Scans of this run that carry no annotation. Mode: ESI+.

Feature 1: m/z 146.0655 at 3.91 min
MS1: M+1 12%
m=103.057 i=100 | m=91.056 i=89 | m=77.041 i=59 | m=118.068 i=42 | m=65.040 i=12 | m=120.081 i=12 | m=117.057 i=11 | m=105.048 i=10 | m=51.025 i=10 | m=53.039 i=9 | m=58.999 i=4 | m=93.072 i=4 | m=50.017 i=3 | m=90.045 i=3

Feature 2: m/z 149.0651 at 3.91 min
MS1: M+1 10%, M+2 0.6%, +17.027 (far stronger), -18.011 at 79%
m=103.055 i=100 | m=77.040 i=77 | m=79.056 i=50 | m=65.040 i=22 | m=91.057 i=20 | m=121.043 i=9 | m=93.075 i=7 | m=105.049 i=7 | m=51.025 i=5 | m=53.039 i=5 | m=84.085 i=5 | m=95.051 i=5 | m=102.049 i=5 | m=118.069 i=5

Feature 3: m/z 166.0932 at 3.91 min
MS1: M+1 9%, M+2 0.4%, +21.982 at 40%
m=120.089 i=100 | m=103.058 i=75 | m=77.041 i=12 | m=93.073 i=12 | m=79.056 i=8 | m=91.057 i=7 | m=107.052 i=3

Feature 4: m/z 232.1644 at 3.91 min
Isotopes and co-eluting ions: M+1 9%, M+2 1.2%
m=85.031 i=100 | m=60.082 i=3 | m=57.034 i=1 | m=144.107 i=1

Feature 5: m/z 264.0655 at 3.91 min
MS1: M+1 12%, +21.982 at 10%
m=85.032 i=100 | m=67.982 i=41 | m=204.039 i=21 | m=98.976 i=18 | m=147.015 i=16 | m=186.029 i=15 | m=190.022 i=11 | m=56.966 i=10 | m=176.046 i=10 | m=160.049 i=8 | m=174.030 i=4 | m=81.998 i=4 | m=83.979 i=3 | m=72.961 i=3

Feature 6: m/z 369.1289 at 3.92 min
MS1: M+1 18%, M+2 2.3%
m=204.041 i=100 | m=147.016 i=10 | m=67.983 i=8 | m=176.042 i=8 | m=186.031 i=7 | m=369.126 i=5 | m=222.050 i=5 | m=120.084 i=4 | m=56.966 i=4 | m=160.048 i=3 | m=190.022 i=2 | m=174.029 i=2 | m=172.012 i=1 | m=72.961 i=1

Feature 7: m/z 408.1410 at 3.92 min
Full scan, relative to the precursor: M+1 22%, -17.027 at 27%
m=243.053 i=100 | m=204.039 i=21 | m=261.068 i=4 | m=363.113 i=4 | m=186.031 i=3 | m=197.044 i=3 | m=156.014 i=2 | m=391.109 i=2 | m=277.055 i=2 | m=222.050 i=2 | m=184.010 i=2 | m=147.018 i=1 | m=176.044 i=1 | m=120.084 i=1

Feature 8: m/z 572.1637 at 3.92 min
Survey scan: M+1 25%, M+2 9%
m=572.162 i=100 | m=243.049 i=6 | m=481.094 i=1 | m=204.037 i=1 | m=156.016 i=1 | m=570.379 i=1 | m=408.139 i=1 | m=480.099 i=1 | m=120.086 i=1 | m=170.996 i=1 | m=197.040 i=1 | m=199.056 i=1 | m=215.063 i=1 | m=222.052 i=1

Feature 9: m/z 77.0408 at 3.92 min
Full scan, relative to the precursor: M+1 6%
m=50.018 i=100 | m=51.025 i=100 | m=53.711 i=50 | m=57.540 i=50 | m=40.010 i=43 | m=40.912 i=43 | m=43.982 i=43 | m=45.037 i=43 | m=45.932 i=43 | m=49.011 i=43 | m=49.906 i=43 | m=52.910 i=43 | m=53.999 i=43 | m=54.698 i=43

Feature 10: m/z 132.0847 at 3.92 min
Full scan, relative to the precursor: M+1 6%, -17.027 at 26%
m=117.062 i=100 | m=115.061 i=41 | m=77.041 i=32 | m=130.069 i=32 | m=132.087 i=24 | m=44.051 i=16 | m=62.932 i=16 | m=78.042 i=16 | m=79.058 i=16 | m=89.038 i=16 | m=91.059 i=16 | m=93.056 i=16 | m=104.062 i=16 | m=105.071 i=16

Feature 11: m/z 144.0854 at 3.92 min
m=144.083 i=100 | m=117.073 i=54 | m=115.062 i=42 | m=127.057 i=20 | m=128.051 i=20 | m=58.981 i=16 | m=89.038 i=16 | m=91.053 i=16 | m=75.949 i=12 | m=116.062 i=12 | m=74.029 i=8 | m=77.042 i=8 | m=84.082 i=8 | m=90.048 i=8

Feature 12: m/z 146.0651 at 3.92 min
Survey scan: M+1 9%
m=91.056 i=100 | m=118.069 i=46 | m=117.054 i=23 | m=65.040 i=7 | m=62.932 i=5 | m=100.024 i=5 | m=58.999 i=3 | m=128.051 i=3 | m=144.090 i=3 | m=43.018 i=2 | m=78.035 i=2 | m=89.042 i=2 | m=90.053 i=2 | m=102.971 i=2

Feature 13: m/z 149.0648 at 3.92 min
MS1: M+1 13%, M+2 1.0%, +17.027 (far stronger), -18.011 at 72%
m=103.055 i=100 | m=77.041 i=77 | m=79.056 i=54 | m=65.040 i=25 | m=91.055 i=14 | m=93.073 i=14 | m=53.039 i=11 | m=105.044 i=11 | m=121.044 i=7 | m=41.040 i=4 | m=51.028 i=4 | m=84.021 i=4 | m=102.055 i=4 | m=107.055 i=4

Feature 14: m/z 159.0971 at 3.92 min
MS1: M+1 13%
m=117.061 i=100 | m=132.084 i=72 | m=115.056 i=59 | m=130.066 i=51 | m=98.979 i=28 | m=142.069 i=22 | m=54.986 i=9 | m=71.955 i=6 | m=105.075 i=5 | m=91.056 i=4 | m=116.055 i=4 | m=131.073 i=4 | m=140.053 i=4 | m=77.040 i=3

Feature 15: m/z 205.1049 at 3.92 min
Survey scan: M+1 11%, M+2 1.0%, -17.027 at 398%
m=118.069 i=100 | m=146.065 i=88 | m=144.085 i=23 | m=132.085 i=16 | m=143.076 i=13 | m=142.069 i=9 | m=170.067 i=8 | m=115.057 i=7 | m=130.069 i=6 | m=159.098 i=6 | m=91.057 i=4 | m=117.071 i=4 | m=188.076 i=3 | m=74.025 i=2

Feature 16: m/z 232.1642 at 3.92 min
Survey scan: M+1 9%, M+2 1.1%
m=85.031 i=100 | m=60.082 i=4 | m=144.105 i=1 | m=71.050 i=1 | m=57.034 i=1

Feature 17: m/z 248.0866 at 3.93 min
m=85.031 i=100 | m=60.082 i=3 | m=120.084 i=3 | m=82.999 i=2 | m=144.109 i=2

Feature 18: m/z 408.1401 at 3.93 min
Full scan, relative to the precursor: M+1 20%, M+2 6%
m=243.051 i=100 | m=204.037 i=10 | m=261.070 i=5 | m=363.113 i=5 | m=156.016 i=4 | m=197.048 i=4 | m=120.081 i=3 | m=408.136 i=3 | m=186.025 i=2 | m=391.112 i=2 | m=216.039 i=2 | m=225.042 i=2 | m=188.078 i=1 | m=277.055 i=1

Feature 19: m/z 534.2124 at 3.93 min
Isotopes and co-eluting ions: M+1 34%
m=369.128 i=100 | m=204.041 i=15 | m=243.058 i=10 | m=166.088 i=4 | m=408.139 i=3 | m=205.107 i=1 | m=261.063 i=1 | m=351.115 i=1 | m=387.139 i=1 | m=120.091 i=1 | m=186.035 i=1 | m=188.080 i=1 | m=222.052 i=1

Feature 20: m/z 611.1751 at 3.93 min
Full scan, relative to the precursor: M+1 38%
m=611.179 i=100 | m=369.123 i=11 | m=355.081 i=2 | m=356.080 i=2 | m=446.099 i=2 | m=528.633 i=2 | m=408.133 i=1 | m=67.889 i=1 | m=120.087 i=1 | m=166.095 i=1 | m=204.047 i=1 | m=211.059 i=1 | m=282.060 i=1 | m=427.121 i=1

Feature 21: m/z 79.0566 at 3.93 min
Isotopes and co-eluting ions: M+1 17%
m=51.024 i=100 | m=77.039 i=67 | m=53.043 i=50 | m=50.020 i=17 | m=50.821 i=17 | m=52.019 i=17 | m=64.985 i=17 | m=40.010 i=14 | m=40.992 i=14 | m=41.988 i=14 | m=48.002 i=14 | m=48.987 i=14 | m=53.973 i=14 | m=57.520 i=14

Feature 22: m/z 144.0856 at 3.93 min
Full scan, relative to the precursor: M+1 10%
m=144.083 i=100 | m=115.058 i=78 | m=117.061 i=35 | m=91.056 i=25 | m=58.977 i=17 | m=116.052 i=17 | m=127.061 i=17 | m=128.064 i=17 | m=77.044 i=13 | m=84.086 i=13 | m=89.045 i=13 | m=103.058 i=13 | m=56.050 i=9 | m=58.067 i=9

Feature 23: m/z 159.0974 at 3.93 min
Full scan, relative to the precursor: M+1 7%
m=132.084 i=100 | m=117.061 i=76 | m=115.059 i=66 | m=130.068 i=65 | m=98.978 i=37 | m=142.070 i=24 | m=105.071 i=10 | m=116.056 i=8 | m=71.956 i=7 | m=91.059 i=7 | m=54.988 i=5 | m=77.041 i=5 | m=93.060 i=5 | m=103.054 i=5

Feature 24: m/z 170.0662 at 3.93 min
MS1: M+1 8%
m=115.056 i=100 | m=170.064 i=36 | m=142.070 i=27 | m=56.963 i=17 | m=105.073 i=7 | m=116.052 i=7 | m=117.059 i=7 | m=130.074 i=7 | m=132.084 i=7 | m=141.061 i=7 | m=54.986 i=3 | m=65.041 i=3 | m=68.052 i=3 | m=70.064 i=3

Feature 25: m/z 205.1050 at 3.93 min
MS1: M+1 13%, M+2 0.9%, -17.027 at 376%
m=118.069 i=100 | m=146.066 i=84 | m=144.085 i=22 | m=132.085 i=14 | m=143.078 i=13 | m=142.070 i=8 | m=170.066 i=7 | m=115.058 i=6 | m=159.096 i=6 | m=130.069 i=5 | m=91.056 i=4 | m=117.065 i=4 | m=188.078 i=3 | m=74.026 i=1

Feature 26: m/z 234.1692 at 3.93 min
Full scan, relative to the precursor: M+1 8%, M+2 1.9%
m=85.031 i=100 | m=118.071 i=78 | m=146.066 i=52 | m=86.034 i=51 | m=87.034 i=44 | m=144.085 i=22 | m=143.076 i=16 | m=132.087 i=15 | m=170.066 i=12 | m=142.070 i=10 | m=60.084 i=9 | m=159.102 i=8 | m=115.056 i=7 | m=130.069 i=7

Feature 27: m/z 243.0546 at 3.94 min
m=156.020 i=100 | m=85.031 i=31 | m=229.046 i=31 | m=174.027 i=24 | m=65.968 i=18 | m=81.996 i=18 | m=86.034 i=18 | m=184.011 i=18 | m=197.044 i=18 | m=56.967 i=12 | m=61.091 i=12 | m=87.037 i=12 | m=98.983 i=12 | m=100.979 i=12

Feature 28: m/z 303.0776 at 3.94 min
m=243.052 i=100 | m=156.018 i=54 | m=197.042 i=43 | m=98.979 i=22 | m=186.027 i=18 | m=204.040 i=13 | m=184.016 i=11 | m=172.010 i=9 | m=199.066 i=9 | m=225.042 i=9 | m=229.040 i=9 | m=170.038 i=7 | m=174.031 i=7 | m=195.037 i=7

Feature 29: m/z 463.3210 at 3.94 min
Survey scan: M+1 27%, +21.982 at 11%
m=232.162 i=100 | m=85.029 i=6 | m=173.088 i=4 | m=60.082 i=2 | m=243.052 i=1

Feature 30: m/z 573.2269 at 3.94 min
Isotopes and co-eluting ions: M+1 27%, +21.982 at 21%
m=408.136 i=100 | m=232.164 i=65 | m=243.052 i=18 | m=205.105 i=5 | m=166.088 i=5 | m=391.109 i=4 | m=85.033 i=3 | m=369.115 i=3 | m=173.081 i=2 | m=188.082 i=2 | m=447.142 i=2 | m=60.083 i=2 | m=120.083 i=2 | m=189.082 i=2

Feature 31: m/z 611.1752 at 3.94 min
m=611.176 i=100 | m=408.142 i=8 | m=573.168 i=4 | m=528.630 i=2 | m=356.075 i=2 | m=446.100 i=2 | m=427.107 i=1 | m=188.080 i=1 | m=205.105 i=1 | m=221.092 i=1 | m=243.054 i=1 | m=255.925 i=1 | m=425.091 i=1 | m=464.111 i=1

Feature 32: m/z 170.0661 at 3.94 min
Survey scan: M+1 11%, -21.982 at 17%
m=115.058 i=100 | m=56.967 i=56 | m=170.069 i=40 | m=142.071 i=26 | m=89.042 i=5 | m=101.000 i=5 | m=124.091 i=5 | m=140.057 i=5 | m=155.080 i=5 | m=43.988 i=4 | m=47.004 i=4 | m=47.919 i=4 | m=48.993 i=4 | m=53.903 i=4

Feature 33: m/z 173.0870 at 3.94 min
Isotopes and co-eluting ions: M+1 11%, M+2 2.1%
m=85.031 i=100 | m=69.071 i=75 | m=56.051 i=50 | m=93.058 i=50 | m=112.928 i=50 | m=117.062 i=50 | m=52.061 i=25 | m=57.036 i=25 | m=111.006 i=25 | m=115.059 i=25 | m=118.892 i=25 | m=127.028 i=25 | m=145.084 i=25 | m=158.178 i=25

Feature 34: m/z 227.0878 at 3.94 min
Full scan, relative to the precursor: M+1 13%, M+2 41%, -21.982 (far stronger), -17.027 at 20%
m=85.000 i=100 | m=72.082 i=40 | m=100.076 i=40 | m=125.030 i=40 | m=52.066 i=20 | m=67.951 i=20 | m=84.089 i=20 | m=94.007 i=20 | m=103.017 i=20 | m=109.113 i=20 | m=110.076 i=20 | m=113.002 i=20 | m=126.033 i=20 | m=144.930 i=20

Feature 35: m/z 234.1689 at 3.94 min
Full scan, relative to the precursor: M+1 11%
m=85.031 i=100 | m=87.035 i=63 | m=86.034 i=56 | m=60.081 i=9 | m=61.085 i=3 | m=146.111 i=2 | m=43.056 i=2 | m=58.039 i=2 | m=175.089 i=2 | m=57.036 i=2 | m=111.047 i=2 | m=71.050 i=1 | m=59.038 i=1 | m=73.057 i=1

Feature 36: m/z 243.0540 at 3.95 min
m=156.018 i=100 | m=85.031 i=45 | m=81.998 i=27 | m=87.037 i=27 | m=197.048 i=22 | m=229.036 i=22 | m=56.969 i=16 | m=86.033 i=16 | m=170.034 i=16 | m=65.967 i=11 | m=83.984 i=11 | m=98.979 i=11 | m=100.979 i=11 | m=130.066 i=11

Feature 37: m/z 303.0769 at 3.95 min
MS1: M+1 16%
m=243.052 i=100 | m=156.016 i=52 | m=197.046 i=34 | m=186.027 i=24 | m=184.014 i=14 | m=199.066 i=13 | m=225.042 i=13 | m=98.975 i=13 | m=204.040 i=11 | m=229.034 i=9 | m=81.997 i=8 | m=174.025 i=8 | m=258.052 i=7 | m=67.983 i=6

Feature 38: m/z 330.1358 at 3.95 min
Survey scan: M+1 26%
m=98.979 i=100 | m=183.000 i=74 | m=243.056 i=15 | m=156.015 i=11 | m=100.116 i=7 | m=127.012 i=7 | m=188.063 i=7 | m=229.049 i=7 | m=271.055 i=7 | m=120.078 i=4 | m=174.023 i=4 | m=197.044 i=4 | m=198.959 i=4 | m=201.016 i=4

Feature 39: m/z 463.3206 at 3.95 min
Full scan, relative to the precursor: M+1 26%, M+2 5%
m=232.162 i=100 | m=85.029 i=6 | m=173.086 i=6 | m=60.082 i=2

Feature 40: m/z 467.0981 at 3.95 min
m=232.164 i=100 | m=467.095 i=30 | m=320.022 i=6 | m=376.043 i=5 | m=173.085 i=4 | m=85.029 i=3 | m=144.104 i=2 | m=243.058 i=2 | m=60.081 i=1 | m=188.078 i=1 | m=205.101 i=1 | m=233.172 i=1 | m=235.170 i=1 | m=244.058 i=1

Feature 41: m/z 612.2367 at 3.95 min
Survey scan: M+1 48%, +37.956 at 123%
m=447.151 i=100 | m=408.150 i=13 | m=430.127 i=7 | m=243.052 i=7 | m=205.107 i=5 | m=357.081 i=5 | m=467.092 i=4 | m=188.082 i=3 | m=197.041 i=3 | m=316.082 i=3 | m=317.225 i=3 | m=355.087 i=3 | m=402.125 i=3 | m=427.125 i=3

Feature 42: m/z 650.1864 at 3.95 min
m=650.184 i=100 | m=419.221 i=26 | m=447.154 i=7 | m=612.166 i=6 | m=466.124 i=4 | m=342.180 i=3 | m=430.116 i=3 | m=485.104 i=3 | m=567.640 i=3 | m=63.095 i=1 | m=132.974 i=1 | m=141.874 i=1 | m=150.038 i=1 | m=155.205 i=1

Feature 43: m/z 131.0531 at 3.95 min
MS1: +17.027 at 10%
m=77.043 i=100 | m=103.057 i=76 | m=70.069 i=19 | m=44.932 i=10 | m=53.046 i=10 | m=57.025 i=10 | m=63.029 i=10 | m=63.961 i=10 | m=71.053 i=10 | m=94.895 i=10 | m=102.051 i=10 | m=105.037 i=10 | m=117.149 i=10 | m=118.865 i=10

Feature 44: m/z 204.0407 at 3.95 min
m=67.982 i=100 | m=102.973 i=83 | m=190.022 i=56 | m=56.968 i=34 | m=84.046 i=30 | m=82.000 i=24 | m=158.033 i=24 | m=65.966 i=18 | m=69.033 i=18 | m=96.044 i=18 | m=138.063 i=18 | m=186.029 i=18 | m=58.979 i=12 | m=67.056 i=12

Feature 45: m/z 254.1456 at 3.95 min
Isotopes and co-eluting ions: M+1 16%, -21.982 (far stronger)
m=89.038 i=100 | m=120.088 i=80 | m=159.022 i=60 | m=56.969 i=40 | m=67.984 i=40 | m=98.977 i=40 | m=103.057 i=40 | m=144.969 i=40 | m=186.027 i=40 | m=190.020 i=40 | m=204.040 i=40 | m=48.922 i=20 | m=96.066 i=20 | m=100.115 i=20

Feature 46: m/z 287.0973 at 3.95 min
m=226.081 i=100 | m=214.964 i=74 | m=205.043 i=61 | m=82.999 i=55 | m=67.983 i=35 | m=120.086 i=35 | m=132.084 i=35 | m=154.939 i=35 | m=187.029 i=28 | m=204.042 i=28 | m=226.963 i=28 | m=111.010 i=21 | m=147.017 i=21 | m=148.019 i=21

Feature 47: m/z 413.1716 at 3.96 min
m=248.086 i=100 | m=353.143 i=80 | m=120.081 i=37 | m=188.063 i=37 | m=231.055 i=37 | m=280.983 i=37 | m=335.145 i=37 | m=82.999 i=25 | m=187.064 i=25 | m=205.037 i=25 | m=226.070 i=25 | m=230.069 i=25 | m=262.091 i=25 | m=307.011 i=25

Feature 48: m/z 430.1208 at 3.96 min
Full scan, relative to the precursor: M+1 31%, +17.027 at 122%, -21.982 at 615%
m=430.122 i=100 | m=370.140 i=24 | m=204.042 i=23 | m=205.043 i=17 | m=300.052 i=13 | m=265.036 i=10 | m=369.126 i=10 | m=156.013 i=7 | m=188.073 i=7 | m=264.065 i=7 | m=299.038 i=7 | m=313.049 i=7 | m=339.067 i=7 | m=353.146 i=7

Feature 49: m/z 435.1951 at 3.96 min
m=204.040 i=100 | m=376.120 i=29 | m=288.056 i=13 | m=435.194 i=11 | m=186.012 i=8 | m=222.056 i=8 | m=332.016 i=8 | m=430.125 i=8 | m=252.142 i=5 | m=325.093 i=5 | m=350.042 i=5 | m=362.030 i=5 | m=370.126 i=5 | m=375.156 i=5

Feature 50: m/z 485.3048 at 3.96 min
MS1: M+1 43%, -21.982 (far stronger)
m=195.067 i=100 | m=254.150 i=64 | m=204.050 i=8 | m=251.988 i=8 | m=376.071 i=8 | m=92.886 i=4 | m=115.928 i=4 | m=147.005 i=4 | m=156.180 i=4 | m=161.849 i=4 | m=166.096 i=4 | m=181.973 i=4 | m=187.888 i=4 | m=188.057 i=4

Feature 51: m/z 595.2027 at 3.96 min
m=430.116 i=100 | m=595.196 i=88 | m=195.069 i=25 | m=254.153 i=25 | m=512.662 i=25 | m=364.043 i=17 | m=502.249 i=17 | m=513.161 i=17 | m=53.949 i=8 | m=68.904 i=8 | m=99.105 i=8 | m=130.055 i=8 | m=178.824 i=8 | m=182.910 i=8

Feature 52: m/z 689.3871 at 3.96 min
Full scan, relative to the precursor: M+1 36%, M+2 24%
m=458.227 i=100 | m=430.122 i=31 | m=595.192 i=31 | m=606.668 i=31 | m=40.906 i=15 | m=96.004 i=15 | m=121.040 i=15 | m=136.967 i=15 | m=155.150 i=15 | m=157.017 i=15 | m=161.166 i=15 | m=191.002 i=15 | m=193.203 i=15 | m=207.989 i=15

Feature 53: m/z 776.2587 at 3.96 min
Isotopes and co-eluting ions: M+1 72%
m=611.173 i=100 | m=458.233 i=13 | m=545.297 i=13 | m=689.193 i=13 | m=695.054 i=13 | m=716.100 i=13 | m=107.025 i=7 | m=136.115 i=7 | m=171.162 i=7 | m=193.915 i=7 | m=210.072 i=7 | m=223.182 i=7 | m=225.891 i=7 | m=248.862 i=7

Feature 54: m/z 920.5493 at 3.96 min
m=920.545 i=100 | m=689.400 i=56 | m=66.938 i=14 | m=80.048 i=14 | m=82.893 i=14 | m=99.878 i=14 | m=122.983 i=14 | m=124.006 i=14 | m=125.943 i=14 | m=141.996 i=14 | m=167.035 i=14 | m=168.851 i=14 | m=169.806 i=14 | m=256.258 i=14

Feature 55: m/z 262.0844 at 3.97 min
m=118.071 i=100 | m=143.078 i=64 | m=100.972 i=33 | m=115.056 i=33 | m=67.983 i=25 | m=91.059 i=25 | m=117.059 i=25 | m=142.070 i=25 | m=146.067 i=25 | m=98.978 i=16 | m=102.967 i=16 | m=144.084 i=16 | m=147.015 i=16 | m=170.071 i=16

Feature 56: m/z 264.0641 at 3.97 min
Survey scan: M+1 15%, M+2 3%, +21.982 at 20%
m=67.983 i=100 | m=204.042 i=59 | m=147.018 i=57 | m=98.978 i=55 | m=186.027 i=47 | m=190.022 i=41 | m=176.044 i=37 | m=160.048 i=31 | m=56.967 i=29 | m=81.996 i=21 | m=174.027 i=17 | m=72.961 i=13 | m=158.033 i=12 | m=83.978 i=12

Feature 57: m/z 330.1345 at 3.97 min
m=98.978 i=100 | m=183.002 i=85 | m=67.981 i=9 | m=116.989 i=7 | m=120.085 i=7 | m=127.009 i=7 | m=186.031 i=7 | m=188.059 i=7 | m=190.036 i=7 | m=198.983 i=7 | m=204.038 i=7 | m=210.981 i=7 | m=229.047 i=7 | m=56.966 i=5

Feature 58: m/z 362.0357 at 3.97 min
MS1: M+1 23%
m=214.962 i=100 | m=270.975 i=46 | m=362.038 i=43 | m=269.969 i=16 | m=260.966 i=13 | m=98.978 i=10 | m=204.044 i=8 | m=127.007 i=5 | m=176.044 i=5 | m=183.007 i=5 | m=196.954 i=5 | m=223.962 i=5 | m=242.001 i=5 | m=289.016 i=5

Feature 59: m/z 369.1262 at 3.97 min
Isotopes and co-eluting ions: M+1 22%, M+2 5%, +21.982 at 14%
m=204.040 i=100 | m=369.124 i=11 | m=214.960 i=10 | m=176.048 i=10 | m=67.982 i=9 | m=147.013 i=9 | m=186.027 i=7 | m=56.966 i=5 | m=160.051 i=5 | m=222.048 i=4 | m=226.961 i=4 | m=120.086 i=3 | m=174.029 i=3 | m=190.022 i=3

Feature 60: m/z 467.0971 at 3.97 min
m=467.102 i=100 | m=376.041 i=13 | m=320.027 i=12 | m=204.044 i=8 | m=375.036 i=6 | m=302.013 i=5 | m=147.015 i=4 | m=426.008 i=4 | m=56.965 i=3 | m=176.035 i=3 | m=181.950 i=3 | m=186.026 i=3 | m=214.964 i=3 | m=222.050 i=3

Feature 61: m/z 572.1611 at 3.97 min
m=572.167 i=100 | m=467.093 i=8 | m=425.300 i=4 | m=481.101 i=4 | m=320.029 i=2 | m=404.044 i=2 | m=451.970 i=2 | m=452.140 i=2 | m=469.048 i=2 | m=512.118 i=2 | m=530.911 i=2 | m=50.986 i=1 | m=51.990 i=1 | m=162.871 i=1

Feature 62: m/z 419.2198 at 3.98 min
m=98.980 i=100 | m=71.087 i=43 | m=149.028 i=32 | m=260.969 i=20 | m=85.106 i=16 | m=248.093 i=16 | m=272.089 i=16 | m=401.051 i=16 | m=57.071 i=12 | m=256.984 i=12 | m=306.042 i=12 | m=316.048 i=12 | m=341.025 i=12 | m=378.083 i=12

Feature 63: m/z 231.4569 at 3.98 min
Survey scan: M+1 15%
m=85.032 i=100 | m=60.082 i=6 | m=144.108 i=2 | m=71.052 i=2 | m=57.036 i=1

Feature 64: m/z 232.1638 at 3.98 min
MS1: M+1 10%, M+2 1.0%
m=85.031 i=100 | m=60.082 i=4 | m=144.108 i=1 | m=57.035 i=1

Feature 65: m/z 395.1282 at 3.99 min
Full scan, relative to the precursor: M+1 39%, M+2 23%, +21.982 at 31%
m=85.031 i=100 | m=186.014 i=3 | m=158.017 i=3 | m=144.104 i=2 | m=60.082 i=2 | m=204.044 i=2 | m=351.098 i=2 | m=71.051 i=1 | m=57.035 i=1

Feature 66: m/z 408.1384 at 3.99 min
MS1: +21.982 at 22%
m=243.055 i=100 | m=204.042 i=17 | m=261.062 i=8 | m=156.020 i=7 | m=186.026 i=5 | m=363.114 i=5 | m=197.043 i=4 | m=304.061 i=4 | m=78.987 i=2 | m=171.000 i=2 | m=184.019 i=2 | m=195.030 i=2 | m=222.053 i=2 | m=242.304 i=2

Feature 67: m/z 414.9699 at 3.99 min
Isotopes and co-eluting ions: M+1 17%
m=256.975 i=100 | m=98.980 i=9 | m=274.990 i=9 | m=355.157 i=9 | m=243.057 i=7 | m=137.852 i=5 | m=197.049 i=5 | m=208.038 i=5 | m=214.963 i=5 | m=250.087 i=5 | m=256.174 i=5 | m=270.929 i=5 | m=282.980 i=5 | m=289.076 i=5

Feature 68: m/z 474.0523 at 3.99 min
m=414.030 i=100 | m=433.092 i=80 | m=243.052 i=31 | m=392.056 i=31 | m=249.943 i=24 | m=256.977 i=24 | m=371.044 i=24 | m=415.074 i=24 | m=137.055 i=16 | m=166.089 i=16 | m=266.958 i=16 | m=269.764 i=16 | m=321.974 i=16 | m=342.022 i=16

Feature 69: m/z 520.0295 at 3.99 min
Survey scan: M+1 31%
m=362.036 i=100 | m=520.027 i=37 | m=355.149 i=13 | m=399.988 i=13 | m=414.039 i=13 | m=133.086 i=8 | m=214.965 i=8 | m=312.930 i=8 | m=380.050 i=8 | m=391.094 i=8 | m=418.960 i=8 | m=435.113 i=8 | m=448.003 i=8 | m=460.007 i=8

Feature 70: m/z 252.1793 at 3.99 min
m=170.015 i=100 | m=97.993 i=80 | m=126.030 i=66 | m=100.995 i=28 | m=128.991 i=28 | m=56.969 i=17 | m=82.002 i=11 | m=82.985 i=11 | m=99.062 i=11 | m=124.011 i=11 | m=138.098 i=11 | m=152.040 i=11 | m=207.163 i=11 | m=79.985 i=6

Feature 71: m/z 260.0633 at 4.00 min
m=98.978 i=100 | m=56.967 i=3 | m=97.992 i=2 | m=252.181 i=2 | m=71.955 i=1 | m=100.976 i=1 | m=126.026 i=1 | m=159.006 i=1

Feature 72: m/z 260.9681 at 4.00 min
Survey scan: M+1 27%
m=98.978 i=100 | m=99.982 i=16 | m=102.970 i=12 | m=141.042 i=12 | m=101.007 i=8 | m=54.986 i=4 | m=58.973 i=4 | m=60.054 i=4 | m=71.956 i=4 | m=83.002 i=4 | m=84.932 i=4 | m=101.974 i=4 | m=116.992 i=4 | m=121.079 i=4

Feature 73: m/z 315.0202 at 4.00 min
m=232.928 i=100 | m=98.977 i=69 | m=256.977 i=58 | m=130.070 i=18 | m=157.079 i=18 | m=201.972 i=18 | m=223.979 i=18 | m=97.032 i=9 | m=100.992 i=9 | m=112.932 i=9 | m=144.065 i=9 | m=156.015 i=9 | m=159.095 i=9 | m=168.036 i=9

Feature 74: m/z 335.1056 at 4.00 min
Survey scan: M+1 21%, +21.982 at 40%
m=170.018 i=100 | m=204.036 i=14 | m=126.024 i=14 | m=97.995 i=11 | m=188.025 i=4 | m=81.997 i=3 | m=98.977 i=2 | m=147.020 i=2 | m=186.030 i=2 | m=160.046 i=2 | m=176.046 i=2 | m=222.055 i=2 | m=293.090 i=2 | m=335.104 i=2

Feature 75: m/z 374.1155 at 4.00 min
m=170.020 i=100 | m=126.022 i=22 | m=243.048 i=22 | m=329.099 i=22 | m=97.993 i=17 | m=188.032 i=13 | m=56.966 i=9 | m=98.977 i=9 | m=198.987 i=9 | m=200.976 i=9 | m=210.988 i=9 | m=255.086 i=9 | m=273.005 i=9 | m=314.161 i=9

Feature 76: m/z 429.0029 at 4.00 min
m=204.038 i=100 | m=296.959 i=71 | m=328.052 i=60 | m=369.132 i=58 | m=283.988 i=41 | m=368.981 i=22 | m=170.024 i=17 | m=264.056 i=17 | m=308.979 i=17 | m=309.995 i=17 | m=339.039 i=17 | m=52.013 i=11 | m=120.083 i=11 | m=214.967 i=11

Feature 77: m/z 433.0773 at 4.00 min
m=392.050 i=100 | m=433.080 i=98 | m=374.044 i=60 | m=320.027 i=58 | m=332.027 i=36 | m=280.988 i=29 | m=286.028 i=29 | m=302.016 i=29 | m=342.019 i=29 | m=415.063 i=29 | m=298.990 i=22 | m=304.027 i=22 | m=328.049 i=22 | m=375.134 i=22

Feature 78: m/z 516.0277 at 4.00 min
m=414.974 i=100 | m=256.972 i=77 | m=383.967 i=64 | m=456.004 i=59 | m=342.961 i=20 | m=374.033 i=20 | m=396.009 i=20 | m=412.093 i=20 | m=433.106 i=20 | m=434.090 i=20 | m=456.154 i=20 | m=178.190 i=10 | m=234.212 i=10 | m=256.137 i=10

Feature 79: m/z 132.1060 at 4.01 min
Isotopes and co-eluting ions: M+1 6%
m=44.052 i=100 | m=43.057 i=45 | m=86.102 i=30 | m=41.040 i=27 | m=69.073 i=4 | m=55.057 i=1 | m=73.032 i=1

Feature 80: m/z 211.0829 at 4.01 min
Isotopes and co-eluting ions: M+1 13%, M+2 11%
m=97.995 i=100 | m=56.966 i=34 | m=126.026 i=33 | m=100.993 i=28 | m=86.098 i=19 | m=82.000 i=12 | m=170.020 i=11 | m=124.013 i=8 | m=82.981 i=5 | m=108.015 i=4 | m=122.030 i=4 | m=44.052 i=3 | m=55.019 i=3 | m=71.951 i=3

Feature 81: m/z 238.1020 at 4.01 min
m=97.993 i=100 | m=178.079 i=96 | m=56.967 i=65 | m=177.068 i=65 | m=126.057 i=48 | m=194.075 i=48 | m=84.013 i=32 | m=100.992 i=32 | m=125.076 i=32 | m=142.056 i=32 | m=165.076 i=32 | m=192.103 i=32 | m=193.072 i=32 | m=220.095 i=32

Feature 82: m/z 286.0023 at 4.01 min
m=204.038 i=100 | m=67.982 i=52 | m=176.046 i=33 | m=56.966 i=25 | m=160.050 i=22 | m=186.031 i=22 | m=190.030 i=22 | m=147.014 i=18 | m=154.941 i=13 | m=172.950 i=13 | m=184.950 i=13 | m=65.967 i=9 | m=111.056 i=9 | m=112.929 i=9

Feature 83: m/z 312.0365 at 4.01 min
m=170.055 i=100 | m=198.985 i=66 | m=140.042 i=15 | m=56.965 i=11 | m=98.978 i=11 | m=188.061 i=11 | m=204.044 i=11 | m=97.989 i=7 | m=108.013 i=7 | m=124.050 i=7 | m=125.989 i=7 | m=156.971 i=7 | m=168.008 i=7 | m=182.991 i=7

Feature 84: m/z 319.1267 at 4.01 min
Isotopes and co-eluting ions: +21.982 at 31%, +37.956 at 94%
m=188.061 i=100 | m=257.117 i=100 | m=98.981 i=67 | m=140.044 i=67 | m=170.057 i=67 | m=214.963 i=67 | m=260.086 i=67 | m=301.152 i=67 | m=42.947 i=33 | m=86.090 i=33 | m=110.050 i=33 | m=120.089 i=33 | m=128.064 i=33 | m=137.053 i=33

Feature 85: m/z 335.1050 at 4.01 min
m=170.018 i=100 | m=204.040 i=88 | m=186.030 i=25 | m=97.993 i=18 | m=126.026 i=15 | m=147.015 i=10 | m=176.046 i=10 | m=67.981 i=8 | m=160.046 i=8 | m=56.967 i=6 | m=222.048 i=5 | m=120.088 i=4 | m=172.010 i=4 | m=188.032 i=4

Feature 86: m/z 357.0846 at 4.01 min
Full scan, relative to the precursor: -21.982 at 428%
m=170.016 i=100 | m=210.017 i=35 | m=204.044 i=26 | m=228.031 i=26 | m=244.035 i=26 | m=339.073 i=26 | m=56.966 i=18 | m=74.073 i=18 | m=97.993 i=18 | m=126.027 i=18 | m=221.032 i=18 | m=238.017 i=18 | m=254.012 i=18 | m=298.050 i=18

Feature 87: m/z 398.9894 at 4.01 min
m=286.038 i=100 | m=256.970 i=42 | m=340.047 i=34 | m=358.062 i=34 | m=381.075 i=34 | m=267.992 i=25 | m=270.039 i=25 | m=208.032 i=17 | m=271.044 i=17 | m=298.038 i=17 | m=339.063 i=17 | m=341.149 i=17 | m=357.071 i=17 | m=184.948 i=8

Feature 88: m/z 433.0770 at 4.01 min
m=244.024 i=100 | m=286.040 i=100 | m=320.027 i=100 | m=392.056 i=100 | m=301.069 i=75 | m=332.063 i=75 | m=399.125 i=75 | m=415.065 i=75 | m=179.901 i=50 | m=268.026 i=50 | m=284.002 i=50 | m=302.008 i=50 | m=342.053 i=50 | m=351.089 i=50

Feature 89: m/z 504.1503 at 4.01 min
m=504.154 i=100 | m=445.080 i=8 | m=486.111 i=6 | m=339.031 i=4 | m=356.052 i=4 | m=370.040 i=4 | m=373.085 i=4 | m=384.154 i=4 | m=391.102 i=4 | m=412.053 i=4 | m=413.041 i=4 | m=433.109 i=4 | m=446.074 i=4 | m=462.107 i=4

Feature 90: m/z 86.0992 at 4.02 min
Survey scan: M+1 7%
m=41.040 i=100 | m=43.057 i=46 | m=44.052 i=45 | m=57.060 i=4 | m=42.038 i=2 | m=53.013 i=2 | m=53.997 i=2 | m=56.052 i=2 | m=70.072 i=2 | m=42.907 i=2 | m=45.979 i=2 | m=51.991 i=2 | m=55.012 i=2 | m=58.075 i=2

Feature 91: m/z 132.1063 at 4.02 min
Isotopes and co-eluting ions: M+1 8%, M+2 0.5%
m=44.051 i=100 | m=43.056 i=54 | m=41.040 i=25 | m=86.099 i=23 | m=69.071 i=2

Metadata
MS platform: ABI Sciex 6600 TripleTOF
Run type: pooled QC
Sample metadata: material: Breast cancer cells; chromatography: Reversed phase; ACQUITY UPLC BEH Amide (100 x 2.1mm,1.7um); treatment: quality control; sample source: MCF-7 cell
Project: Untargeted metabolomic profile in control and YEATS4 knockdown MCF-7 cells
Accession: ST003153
